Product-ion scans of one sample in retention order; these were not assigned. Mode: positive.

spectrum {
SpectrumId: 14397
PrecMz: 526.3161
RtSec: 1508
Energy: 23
| Ion m/z | Abund |
| --- | --- |
| 313.3746 | 95 |
| 111.9882 | 97 |
| 78.9231 | 92 |
| 75.9180 | 86 |
| 64.9845 | 100 |
}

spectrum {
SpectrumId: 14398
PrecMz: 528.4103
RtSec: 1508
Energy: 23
| Ion m/z | Abund |
| --- | --- |
| 312.3486 | 98 |
| 287.0970 | 98 |
| 182.9108 | 100 |
| 131.9873 | 100 |
}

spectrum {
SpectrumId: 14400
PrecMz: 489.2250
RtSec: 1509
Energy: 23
| Ion m/z | Abund |
| --- | --- |
| 489.2247 | 100 |
| 469.1694 | 7 |
| 356.6440 | 7 |
| 273.0241 | 7 |
| 151.5517 | 8 |
| 146.5824 | 6 |
| 124.7262 | 6 |
| 101.8352 | 7 |
| 80.6173 | 6 |
| 77.3595 | 6 |
| 68.4369 | 7 |
}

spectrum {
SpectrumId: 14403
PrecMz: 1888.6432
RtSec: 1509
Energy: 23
| Ion m/z | Abund |
| --- | --- |
| 1765.0681 | 74 |
| 1489.9077 | 76 |
| 1056.9165 | 90 |
| 786.9711 | 79 |
| 750.6406 | 78 |
| 616.3383 | 100 |
| 587.6573 | 76 |
| 209.7258 | 66 |
| 203.7006 | 73 |
}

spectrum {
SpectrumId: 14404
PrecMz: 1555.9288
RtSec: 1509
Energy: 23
| Ion m/z | Abund |
| --- | --- |
| 1431.2886 | 100 |
| 1381.6628 | 95 |
| 926.0043 | 92 |
| 725.1599 | 82 |
| 672.7157 | 92 |
| 495.2721 | 84 |
| 466.2380 | 92 |
| 465.5587 | 85 |
| 434.7520 | 83 |
| 394.6086 | 90 |
| 298.5032 | 98 |
| 279.7778 | 94 |
| 213.3733 | 92 |
| 203.0705 | 89 |
}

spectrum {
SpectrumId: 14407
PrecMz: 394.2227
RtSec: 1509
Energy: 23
| Ion m/z | Abund |
| --- | --- |
| 298.9973 | 93 |
| 270.7957 | 100 |
| 223.9684 | 88 |
| 178.2159 | 80 |
| 56.0736 | 81 |
}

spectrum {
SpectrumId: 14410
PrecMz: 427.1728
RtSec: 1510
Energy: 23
| Ion m/z | Abund |
| --- | --- |
| 427.1733 | 100 |
| 128.1813 | 20 |
| 109.0977 | 21 |
| 94.3303 | 21 |
| 90.5331 | 19 |
| 88.4625 | 20 |
| 85.7389 | 24 |
| 68.5284 | 21 |
}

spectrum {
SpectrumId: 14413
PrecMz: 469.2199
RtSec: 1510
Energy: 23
| Ion m/z | Abund |
| --- | --- |
| 469.2196 | 100 |
| 434.4741 | 23 |
| 326.7922 | 24 |
| 320.2809 | 24 |
| 300.8194 | 22 |
| 170.1024 | 23 |
| 92.9841 | 27 |
}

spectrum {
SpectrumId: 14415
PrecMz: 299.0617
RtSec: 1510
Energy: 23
| Ion m/z | Abund |
| --- | --- |
| 232.2663 | 100 |
| 178.0758 | 99 |
| 107.1207 | 98 |
}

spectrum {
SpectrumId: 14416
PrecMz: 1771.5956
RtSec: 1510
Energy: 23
| Ion m/z | Abund |
| --- | --- |
| 1018.8020 | 61 |
| 804.7107 | 64 |
| 721.0250 | 60 |
| 235.2142 | 54 |
| 202.0888 | 100 |
}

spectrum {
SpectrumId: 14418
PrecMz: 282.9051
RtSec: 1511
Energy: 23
| Ion m/z | Abund |
| --- | --- |
| 194.0630 | 100 |
| 119.0433 | 88 |
| 50.9759 | 99 |
}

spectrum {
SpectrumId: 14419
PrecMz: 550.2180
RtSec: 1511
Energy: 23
| Ion m/z | Abund |
| --- | --- |
| 267.9906 | 56 |
| 230.0233 | 71 |
| 202.0658 | 100 |
| 120.0498 | 69 |
}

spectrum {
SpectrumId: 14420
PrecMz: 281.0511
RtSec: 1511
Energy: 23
| Ion m/z | Abund |
| --- | --- |
| 281.0522 | 100 |
| 255.6480 | 86 |
| 167.5983 | 78 |
| 96.3298 | 89 |
| 75.1037 | 81 |
| 53.6061 | 86 |
| 53.5150 | 82 |
}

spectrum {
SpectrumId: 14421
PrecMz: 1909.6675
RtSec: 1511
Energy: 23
| Ion m/z | Abund |
| --- | --- |
| 392.4991 | 94 |
| 171.9455 | 92 |
| 152.2448 | 94 |
| 150.1106 | 100 |
}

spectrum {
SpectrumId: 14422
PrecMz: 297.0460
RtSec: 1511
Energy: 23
| Ion m/z | Abund |
| --- | --- |
| 297.0465 | 100 |
| 237.9633 | 48 |
| 113.8604 | 40 |
| 79.9627 | 42 |
}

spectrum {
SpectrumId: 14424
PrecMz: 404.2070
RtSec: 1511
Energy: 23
| Ion m/z | Abund |
| --- | --- |
| 348.0887 | 88 |
| 317.7760 | 84 |
| 161.0846 | 100 |
| 132.1264 | 83 |
}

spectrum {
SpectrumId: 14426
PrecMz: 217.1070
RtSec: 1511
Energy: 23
| Ion m/z | Abund |
| --- | --- |
| 217.1064 | 100 |
| 155.0705 | 49 |
}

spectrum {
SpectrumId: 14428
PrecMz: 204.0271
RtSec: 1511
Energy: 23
| Ion m/z | Abund |
| --- | --- |
| 204.0267 | 100 |
| 74.0781 | 11 |
| 61.9803 | 12 |
}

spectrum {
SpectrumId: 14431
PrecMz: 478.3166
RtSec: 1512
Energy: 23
| Ion m/z | Abund |
| --- | --- |
| 365.3506 | 54 |
| 302.0135 | 46 |
| 230.9496 | 51 |
| 203.0711 | 49 |
| 202.0656 | 100 |
| 173.0451 | 47 |
| 95.0055 | 50 |
| 79.9029 | 48 |
}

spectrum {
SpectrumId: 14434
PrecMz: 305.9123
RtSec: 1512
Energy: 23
| Ion m/z | Abund |
| --- | --- |
| 303.0835 | 86 |
| 263.0830 | 81 |
| 261.3171 | 86 |
| 236.0062 | 92 |
| 218.7741 | 90 |
| 173.1297 | 81 |
| 112.8615 | 94 |
| 103.8760 | 90 |
| 51.9590 | 100 |
}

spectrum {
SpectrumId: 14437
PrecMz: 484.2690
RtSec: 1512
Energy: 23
| Ion m/z | Abund |
| --- | --- |
| 484.2750 | 100 |
| 460.3645 | 42 |
| 409.4190 | 37 |
| 336.3435 | 38 |
| 298.2551 | 37 |
| 258.0660 | 36 |
| 225.9242 | 36 |
| 138.0861 | 34 |
| 102.1060 | 36 |
}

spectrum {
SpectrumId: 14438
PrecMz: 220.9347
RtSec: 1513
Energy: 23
| Ion m/z | Abund |
| --- | --- |
| 208.7296 | 19 |
| 208.3426 | 20 |
| 161.1327 | 19 |
| 90.9766 | 100 |
| 80.2267 | 20 |
| 74.2112 | 20 |
| 64.5829 | 21 |
| 60.0973 | 19 |
}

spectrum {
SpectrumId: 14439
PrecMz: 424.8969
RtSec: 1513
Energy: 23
| Ion m/z | Abund |
| --- | --- |
| 123.1169 | 100 |
| 55.9315 | 93 |
}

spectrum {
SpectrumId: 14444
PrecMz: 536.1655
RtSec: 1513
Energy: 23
| Ion m/z | Abund |
| --- | --- |
| 508.6950 | 21 |
| 503.1089 | 37 |
| 415.0369 | 51 |
| 373.7195 | 17 |
| 339.0538 | 20 |
| 299.0818 | 18 |
| 299.0624 | 100 |
| 281.0514 | 31 |
| 232.8822 | 20 |
| 152.9067 | 21 |
| 91.0958 | 17 |
| 77.1064 | 18 |
| 73.9171 | 19 |
}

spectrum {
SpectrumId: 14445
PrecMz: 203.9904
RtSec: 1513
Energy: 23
| Ion m/z | Abund |
| --- | --- |
| 203.9906 | 100 |
| 202.0655 | 22 |
| 58.0511 | 11 |
}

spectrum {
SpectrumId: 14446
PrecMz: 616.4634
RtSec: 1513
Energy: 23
| Ion m/z | Abund |
| --- | --- |
| 601.6025 | 78 |
| 520.0261 | 100 |
| 420.2610 | 82 |
| 391.8739 | 79 |
| 336.3497 | 91 |
| 224.2630 | 93 |
| 193.0974 | 83 |
| 141.1352 | 81 |
}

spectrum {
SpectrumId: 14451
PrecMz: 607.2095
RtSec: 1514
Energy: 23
| Ion m/z | Abund |
| --- | --- |
| 480.5103 | 84 |
| 440.9744 | 86 |
| 220.1567 | 90 |
| 217.1457 | 100 |
| 213.8104 | 98 |
| 177.0668 | 81 |
| 144.1825 | 79 |
| 127.0569 | 98 |
| 116.0534 | 72 |
| 101.8633 | 79 |
}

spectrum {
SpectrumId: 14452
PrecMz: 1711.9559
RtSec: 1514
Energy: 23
| Ion m/z | Abund |
| --- | --- |
| 1018.2548 | 100 |
| 393.0455 | 74 |
| 280.6929 | 69 |
| 238.4939 | 75 |
| 157.9819 | 68 |
}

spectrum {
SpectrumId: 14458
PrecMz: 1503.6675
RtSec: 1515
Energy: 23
| Ion m/z | Abund |
| --- | --- |
| 1130.9087 | 100 |
| 1043.5522 | 91 |
| 724.6561 | 86 |
| 639.6083 | 91 |
| 563.8583 | 82 |
| 487.2536 | 78 |
| 439.4074 | 95 |
| 324.5079 | 89 |
| 274.8021 | 89 |
| 259.9022 | 84 |
| 229.5143 | 89 |
| 213.3252 | 79 |
| 196.6302 | 88 |
}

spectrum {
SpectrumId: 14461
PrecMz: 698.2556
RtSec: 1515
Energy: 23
| Ion m/z | Abund |
| --- | --- |
| 690.9951 | 44 |
| 622.6382 | 52 |
| 453.3272 | 48 |
| 444.1420 | 42 |
| 369.1226 | 63 |
| 295.1027 | 100 |
| 290.2912 | 43 |
| 239.0954 | 92 |
| 221.0839 | 45 |
| 198.9073 | 53 |
| 187.8541 | 45 |
}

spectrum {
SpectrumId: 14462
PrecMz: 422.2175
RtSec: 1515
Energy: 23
| Ion m/z | Abund |
| --- | --- |
| 184.0968 | 99 |
| 159.8144 | 97 |
| 127.9634 | 100 |
| 103.0152 | 100 |
}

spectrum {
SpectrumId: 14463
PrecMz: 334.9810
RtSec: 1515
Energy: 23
| Ion m/z | Abund |
| --- | --- |
| 259.7262 | 54 |
| 254.1171 | 53 |
| 205.0234 | 100 |
| 145.9666 | 58 |
| 59.9886 | 61 |
}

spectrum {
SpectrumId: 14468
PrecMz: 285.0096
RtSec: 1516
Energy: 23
| Ion m/z | Abund |
| --- | --- |
| 278.1600 | 97 |
| 113.0819 | 93 |
| 89.9250 | 100 |
| 74.1000 | 99 |
}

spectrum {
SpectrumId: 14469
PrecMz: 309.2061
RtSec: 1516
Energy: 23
| Ion m/z | Abund |
| --- | --- |
| 113.9161 | 91 |
| 98.0158 | 80 |
| 89.9146 | 81 |
| 57.9283 | 83 |
| 53.9792 | 100 |
}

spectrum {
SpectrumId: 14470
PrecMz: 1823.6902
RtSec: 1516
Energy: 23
| Ion m/z | Abund |
| --- | --- |
| 1478.3723 | 95 |
| 904.5148 | 88 |
| 720.2282 | 100 |
| 595.3234 | 93 |
| 461.7792 | 84 |
| 357.6910 | 89 |
}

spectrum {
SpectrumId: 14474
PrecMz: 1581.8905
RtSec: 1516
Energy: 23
| Ion m/z | Abund |
| --- | --- |
| 1207.1229 | 94 |
| 745.5721 | 100 |
| 590.0419 | 85 |
| 390.4295 | 93 |
| 389.1170 | 85 |
| 156.2911 | 86 |
}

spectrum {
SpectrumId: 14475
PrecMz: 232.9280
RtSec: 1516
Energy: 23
| Ion m/z | Abund |
| --- | --- |
| 202.0656 | 100 |
| 174.3546 | 64 |
| 140.6766 | 62 |
| 118.6645 | 58 |
| 66.9963 | 54 |
| 54.7461 | 64 |
| 54.6544 | 60 |
}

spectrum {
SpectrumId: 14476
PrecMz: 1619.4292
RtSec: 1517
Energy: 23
| Ion m/z | Abund |
| --- | --- |
| 1187.7607 | 92 |
| 1017.8058 | 100 |
| 455.1725 | 89 |
| 273.2061 | 99 |
}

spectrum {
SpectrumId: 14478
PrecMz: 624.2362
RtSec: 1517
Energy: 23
| Ion m/z | Abund |
| --- | --- |
| 369.1221 | 79 |
| 351.1807 | 71 |
| 295.1037 | 98 |
| 239.0946 | 100 |
| 153.9094 | 75 |
| 148.9346 | 66 |
| 121.1298 | 69 |
| 110.9818 | 64 |
| 65.8842 | 76 |
}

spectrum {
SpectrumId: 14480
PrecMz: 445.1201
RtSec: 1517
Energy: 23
| Ion m/z | Abund |
| --- | --- |
| 370.9505 | 44 |
| 359.0276 | 100 |
| 177.2228 | 40 |
| 169.8508 | 48 |
| 155.8145 | 48 |
| 92.0586 | 44 |
}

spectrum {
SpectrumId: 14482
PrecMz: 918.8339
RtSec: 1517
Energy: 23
| Ion m/z | Abund |
| --- | --- |
| 528.0110 | 99 |
| 362.8247 | 98 |
| 358.3006 | 95 |
| 208.9225 | 87 |
| 169.8404 | 100 |
}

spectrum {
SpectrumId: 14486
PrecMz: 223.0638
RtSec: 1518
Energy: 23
| Ion m/z | Abund |
| --- | --- |
| 223.0641 | 100 |
| 135.8642 | 23 |
| 67.0592 | 20 |
| 61.0352 | 20 |
}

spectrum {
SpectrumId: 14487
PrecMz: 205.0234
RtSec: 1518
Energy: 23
| Ion m/z | Abund |
| --- | --- |
| 205.0230 | 100 |
| 134.0567 | 11 |
| 101.0565 | 10 |
| 100.1089 | 10 |
| 88.9783 | 17 |
| 66.8887 | 11 |
}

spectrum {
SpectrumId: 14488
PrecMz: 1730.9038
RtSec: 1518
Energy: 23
| Ion m/z | Abund |
| --- | --- |
| 1615.6647 | 100 |
| 1588.1072 | 79 |
| 1585.0463 | 91 |
| 1549.1855 | 92 |
| 993.6795 | 90 |
| 696.6259 | 73 |
| 652.1594 | 80 |
| 650.8718 | 78 |
| 648.7024 | 76 |
| 299.9849 | 99 |
| 215.4715 | 80 |
| 210.0670 | 77 |
}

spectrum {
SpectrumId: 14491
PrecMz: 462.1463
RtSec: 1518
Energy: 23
| Ion m/z | Abund |
| --- | --- |
| 324.6784 | 61 |
| 202.0659 | 100 |
| 182.9161 | 51 |
| 114.0976 | 54 |
| 66.9019 | 55 |
}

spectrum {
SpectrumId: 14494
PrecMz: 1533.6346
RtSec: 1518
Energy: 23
| Ion m/z | Abund |
| --- | --- |
| 972.8765 | 65 |
| 967.1507 | 72 |
| 545.9674 | 65 |
| 457.2435 | 67 |
| 457.1959 | 58 |
| 405.4914 | 58 |
| 377.2322 | 66 |
| 280.4141 | 64 |
| 266.5260 | 61 |
| 207.6158 | 62 |
| 203.0699 | 100 |
| 156.7647 | 54 |
}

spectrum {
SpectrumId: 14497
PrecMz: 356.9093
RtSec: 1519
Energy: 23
| Ion m/z | Abund |
| --- | --- |
| 330.0532 | 100 |
| 203.9007 | 95 |
| 178.0446 | 91 |
}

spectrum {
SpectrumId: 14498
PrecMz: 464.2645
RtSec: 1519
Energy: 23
| Ion m/z | Abund |
| --- | --- |
| 353.0921 | 80 |
| 311.2314 | 85 |
| 158.0551 | 100 |
| 149.1940 | 87 |
| 88.9786 | 79 |
| 77.9932 | 76 |
}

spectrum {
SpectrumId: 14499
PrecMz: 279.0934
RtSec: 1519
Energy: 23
| Ion m/z | Abund |
| --- | --- |
| 279.0934 | 100 |
| 177.1954 | 18 |
| 162.9226 | 19 |
| 139.1469 | 16 |
| 135.9635 | 16 |
}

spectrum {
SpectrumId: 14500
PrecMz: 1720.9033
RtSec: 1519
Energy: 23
| Ion m/z | Abund |
| --- | --- |
| 1119.0164 | 92 |
| 905.5859 | 100 |
| 514.9519 | 86 |
| 495.6974 | 87 |
| 336.9942 | 87 |
| 280.4645 | 93 |
| 231.6619 | 98 |
| 213.2877 | 90 |
| 183.0211 | 80 |
}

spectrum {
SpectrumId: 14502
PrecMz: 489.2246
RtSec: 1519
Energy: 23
| Ion m/z | Abund |
| --- | --- |
| 489.2258 | 100 |
| 347.0775 | 12 |
| 251.8528 | 11 |
| 187.9684 | 10 |
| 113.0671 | 11 |
}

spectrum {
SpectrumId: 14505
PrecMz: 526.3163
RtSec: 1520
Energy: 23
| Ion m/z | Abund |
| --- | --- |
| 202.0658 | 100 |
| 181.6438 | 62 |
| 152.4205 | 77 |
| 102.5931 | 62 |
| 79.4962 | 78 |
| 73.1449 | 91 |
| 70.5882 | 65 |
| 68.9878 | 79 |
}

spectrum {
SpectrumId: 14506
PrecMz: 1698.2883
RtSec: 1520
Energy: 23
| Ion m/z | Abund |
| --- | --- |
| 1220.3854 | 59 |
| 1112.4304 | 58 |
| 837.5771 | 53 |
| 830.1562 | 52 |
| 654.4478 | 55 |
| 454.0200 | 48 |
| 411.6659 | 50 |
| 398.0356 | 55 |
| 377.3914 | 51 |
| 364.5582 | 50 |
| 333.7720 | 49 |
| 263.4450 | 48 |
| 239.2794 | 46 |
| 202.0889 | 100 |
}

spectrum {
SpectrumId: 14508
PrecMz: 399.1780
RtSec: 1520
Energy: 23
| Ion m/z | Abund |
| --- | --- |
| 399.1779 | 100 |
| 386.2993 | 3 |
| 289.0952 | 3 |
| 97.1093 | 3 |
}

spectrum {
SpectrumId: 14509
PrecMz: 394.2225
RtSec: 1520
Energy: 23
| Ion m/z | Abund |
| --- | --- |
| 288.3085 | 86 |
| 156.8414 | 87 |
| 154.8347 | 92 |
| 130.8698 | 100 |
| 98.9833 | 96 |
| 82.1127 | 83 |
}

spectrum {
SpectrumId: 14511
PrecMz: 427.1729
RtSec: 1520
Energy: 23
| Ion m/z | Abund |
| --- | --- |
| 427.1729 | 100 |
| 246.1337 | 28 |
| 202.0658 | 50 |
| 137.1317 | 35 |
| 78.0986 | 28 |
| 77.9552 | 31 |
}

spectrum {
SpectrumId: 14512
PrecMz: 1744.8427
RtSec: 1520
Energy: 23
| Ion m/z | Abund |
| --- | --- |
| 1357.4788 | 54 |
| 1215.1646 | 57 |
| 950.5027 | 56 |
| 497.3524 | 49 |
| 214.1563 | 49 |
| 204.6325 | 53 |
| 202.0889 | 100 |
| 201.1665 | 50 |
}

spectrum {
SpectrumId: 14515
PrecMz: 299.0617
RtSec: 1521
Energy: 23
| Ion m/z | Abund |
| --- | --- |
| 299.0622 | 100 |
| 154.1856 | 66 |
| 96.9389 | 63 |
| 86.0470 | 73 |
| 81.9837 | 64 |
}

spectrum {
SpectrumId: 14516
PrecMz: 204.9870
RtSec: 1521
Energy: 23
| Ion m/z | Abund |
| --- | --- |
| 204.9868 | 100 |
| 89.9906 | 9 |
| 88.9782 | 16 |
| 60.9105 | 9 |
}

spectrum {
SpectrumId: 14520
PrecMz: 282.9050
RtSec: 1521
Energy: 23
| Ion m/z | Abund |
| --- | --- |
| 281.2622 | 88 |
| 281.2431 | 100 |
| 254.8245 | 83 |
| 129.9462 | 97 |
| 129.1147 | 87 |
| 114.0188 | 90 |
| 108.1207 | 85 |
| 101.9770 | 83 |
| 80.0481 | 82 |
}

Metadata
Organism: Homo sapiens
Mass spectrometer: Thermo Orbitrap Exploris 240
Sample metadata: treatment: HCMV infection (TB40/E-GFP); strain: HFF-hTERT fibroblasts; material: cultured fibroblast cells; time: 72 hours post infection; chromatography: Reversed phase; Phenomenex Kinetex C18 (100 x 2.1mm,2.6um)
Study: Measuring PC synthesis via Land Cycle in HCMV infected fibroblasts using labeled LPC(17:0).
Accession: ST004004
